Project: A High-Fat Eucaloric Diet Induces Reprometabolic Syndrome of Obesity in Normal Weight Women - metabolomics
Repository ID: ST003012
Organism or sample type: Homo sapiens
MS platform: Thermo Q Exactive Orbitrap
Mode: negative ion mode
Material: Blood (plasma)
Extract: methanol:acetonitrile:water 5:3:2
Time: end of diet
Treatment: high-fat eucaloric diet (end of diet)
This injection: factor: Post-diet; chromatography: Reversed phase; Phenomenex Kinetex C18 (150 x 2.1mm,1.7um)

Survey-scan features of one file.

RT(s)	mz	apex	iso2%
112	199.097	5.5e4	-
112	210.962	5.0e4	-
112	281.089	4.5e5	-
112	152.967	3.3e5	-
112	425.131	3.2e5	-
112	222.066	2.9e5	-
112	276.054	2.7e5	-
112	357.014	2.5e5	-
112	71.271	1.6e5	-
112	517.270	1.4e5	-
112	324.094	1.1e5	-
112	243.079	1.0e5	-
112	279.049	1.0e5	-
112	142.050	9.5e4	-
112	85.028	9.1e4	-
112	397.077	9.1e4	-
112	734.412	8.6e4	-
112	435.020	8.5e4	-
112	66.643	8.0e4	-
112	781.420	7.9e4	-
112	315.182	7.6e4	-
112	795.435	7.1e4	-
112	65.141	7.1e4	-
112	323.078	7.0e4	-
112	141.066	7.0e4	-
112	262.064	6.4e4	-
112	303.093	6.3e4	-
112	343.063	6.0e4	-
112	552.332	5.1e4	-
112	187.097	4.6e4	-
113	219.041	9.6e4	-
113	278.051	8.7e4	-
113	304.071	8.4e4	-
113	122.974	5.6e4	-
113	76.968	2.0e5	-
113	111.044	6.2e4	-
113	99.007	5.5e4	-
113	619.290	3.3e5	-
113	248.080	2.2e5	-
113	321.175	1.7e5	-
113	780.416	1.2e5	-
113	434.183	1.0e5	-
113	794.433	1.0e5	-
113	113.060	9.5e4	-
113	595.290	8.5e4	-
113	378.242	7.1e4	-
113	303.073	6.8e4	-
113	74.989	6.2e4	-
113	119.060	5.7e4	-
113	254.151	6.6e4	-
113	167.071	4.1e4	-
114	279.164	3.2e5	-
114	551.254	2.0e5	-
114	182.988	1.9e5	-
114	323.170	8.5e4	-
114	149.009	7.3e4	-
114	291.200	3.6e5	-
114	134.024	3.3e5	-
114	297.065	3.0e5	-
114	73.028	2.9e5	-
114	211.046	1.9e5	-
114	166.040	1.5e5	-
114	595.495	1.5e5	-
114	297.244	1.4e5	-
114	135.894	9.8e4	-
114	241.039	9.4e4	-
114	183.012	5.6e4	-
114	524.300	5.5e4	-
114	102.018	5.3e4	-
114	232.925	4.8e4	-
114	232.979	3.7e4	-
114	243.160	2.2e5	-
114	581.366	1.1e5	-
114	116.933	8.5e4	-
114	117.054	7.7e4	-
114	449.256	5.6e4	-
114	132.899	4.7e4	-
114	116.079	4.7e4	-
115	353.201	3.2e5	-
115	100.039	1.7e5	-
115	526.316	9.0e4	-
115	80.024	5.1e4	-
115	141.055	4.9e4	-
115	184.949	4.8e4	-
115	112.986	4.3e4	-
115	227.129	3.6e4	-
115	172.040	2.4e5	-
115	452.279	1.5e5	-
115	569.366	1.3e5	-
115	223.028	1.1e5	-
115	229.181	8.4e4	-
115	108.005	5.3e4	-
115	98.043	4.9e4	-
115	122.024	4.7e4	-
115	584.358	4.4e4	-
115	203.082	3.8e4	-
115	421.226	3.6e5	-
115	580.363	3.2e5	-
115	138.019	3.0e5	-
115	566.347	2.8e5	-
115	253.094	2.2e5	-
115	397.227	1.7e5	-
115	115.919	1.4e5	-
115	222.134	1.2e5	-
115	323.190	1.2e5	-
115	208.119	1.0e5	-
115	810.530	1.0e5	-
115	512.300	8.1e4	-
115	156.920	6.4e4	-
115	305.161	6.0e4	-
115	149.060	5.7e4	-
115	291.146	5.1e4	-
116	313.115	2.7e5	-
116	786.530	2.7e5	-
116	622.335	1.7e5	-
116	271.229	1.6e5	-
116	305.216	1.6e5	-
116	136.039	1.3e5	-
116	393.172	5.3e4	-
116	92.973	4.8e4	-
116	857.676	4.6e4	-
116	582.379	4.4e5	-
116	568.363	3.7e5	-
116	608.319	2.3e5	-
116	480.310	1.6e5	-
116	636.351	1.3e5	-
116	788.545	1.2e5	-
116	151.039	1.1e5	-
116	299.260	1.1e5	-
116	305.033	9.5e4	-
116	113.023	7.8e4	-
116	720.898	7.6e4	-
116	624.314	6.5e4	-
116	806.591	5.7e4	-
116	125.023	4.3e4	-
117	612.262	1.1e5	-
117	588.331	8.7e4	-
117	367.216	7.6e4	-
117	305.180	6.6e4	-
117	843.558	5.5e4	-
117	235.101	4.8e4	-
117	100.932	3.2e5	-
117	162.099	2.4e5	-
117	144.922	2.1e5	-
117	500.279	8.9e4	-
117	331.192	8.7e4	-
117	203.046	8.1e4	-
117	194.103	7.2e4	-
117	166.095	7.0e4	-
117	238.098	6.0e4	-
117	407.208	3.1e5	-
117	476.279	2.9e5	-
117	307.195	2.2e5	-
117	208.105	2.0e5	-
117	337.206	1.8e5	-
117	199.133	1.7e5	-
117	885.551	1.7e5	-
117	834.530	1.5e5	-
117	156.066	1.2e5	-
117	747.567	1.1e5	-
117	183.102	9.6e4	-
117	602.348	8.8e4	-
117	530.302	7.8e4	-
117	405.193	6.9e4	-
117	762.586	6.9e4	-
117	303.200	6.5e4	-
117	284.104	6.1e4	-
117	760.514	6.1e4	-
117	811.534	5.7e4	-
117	838.561	5.3e4	-
117	168.989	4.2e4	-
118	295.086	6.0e4	-
118	524.336	5.4e4	-
118	871.692	5.0e4	-
118	653.302	3.7e4	-
118	150.001	3.1e5	-
118	169.086	8.8e4	-
118	315.099	5.1e4	-
118	189.030	4.6e4	-
118	249.186	4.6e4	-
118	778.561	2.6e5	-
118	213.149	1.8e5	-
118	381.232	1.0e5	-
118	886.553	9.2e4	-
118	353.217	5.8e4	-
118	666.400	5.2e4	-
118	791.565	5.2e4	-
118	188.071	4.6e4	-
118	155.045	3.5e4	-
119	277.145	1.1e5	-
119	321.211	8.5e4	-
119	842.554	7.3e4	-
119	300.102	6.5e4	-
119	294.180	4.7e4	-
119	102.018	4.0e4	-
119	351.221	9.8e4	-
119	580.327	9.3e4	-
119	733.552	5.4e4	-
119	357.087	5.3e4	-
119	180.077	4.5e4	-
